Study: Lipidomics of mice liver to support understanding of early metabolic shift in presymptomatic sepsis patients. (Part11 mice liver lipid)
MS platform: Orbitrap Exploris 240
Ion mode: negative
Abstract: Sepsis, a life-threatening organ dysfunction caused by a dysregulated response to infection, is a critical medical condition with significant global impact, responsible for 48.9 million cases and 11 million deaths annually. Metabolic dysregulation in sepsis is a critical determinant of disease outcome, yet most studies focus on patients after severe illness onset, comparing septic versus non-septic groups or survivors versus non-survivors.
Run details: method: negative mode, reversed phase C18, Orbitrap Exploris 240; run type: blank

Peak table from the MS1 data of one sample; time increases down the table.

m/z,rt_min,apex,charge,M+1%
433.871,2.50,3.1e4,-,-
660.824,2.51,3.5e4,-,-
416.074,2.53,2.9e4,-,-
225.798,2.54,4.9e4,-,-
200.859,2.54,4.7e4,-,-
619.787,2.54,3.1e4,-,-
501.858,2.54,2.4e4,-,-
436.816,2.55,3.1e4,-,-
836.778,2.56,3.7e4,-,-
582.806,2.56,3.2e4,-,-
210.943,2.56,2.7e4,-,-
656.807,2.58,3.9e4,-,-
319.889,2.59,4.5e4,-,-
410.861,2.59,3.0e4,-,-
268.868,2.59,2.5e4,-,-
361.889,2.60,3.1e4,-,-
312.913,2.60,2.5e4,-,-
366.911,2.62,4.3e4,-,-
284.950,2.62,4.2e4,-,-
310.858,2.62,3.6e4,-,-
201.802,2.62,3.4e4,-,-
324.757,2.62,2.7e4,-,-
458.861,2.64,4.8e4,-,-
210.956,2.65,2.6e4,-,-
592.776,2.65,2.4e4,-,-
312.857,2.66,4.0e4,-,-
848.740,2.68,2.5e4,-,-
852.753,2.68,2.4e4,-,-
593.122,2.69,2.6e4,-,-
326.904,2.70,3.0e4,-,-
526.848,2.75,2.7e4,-,-
227.493,2.75,2.5e4,-,-
295.043,2.76,4.8e4,-,-
638.773,2.76,3.6e4,-,-
650.791,2.76,3.3e4,-,-
220.845,2.82,3.5e4,-,-
227.894,2.82,3.1e4,-,-
250.980,2.82,2.7e4,-,-
436.877,2.82,2.5e4,-,-
352.855,2.84,3.2e4,-,-
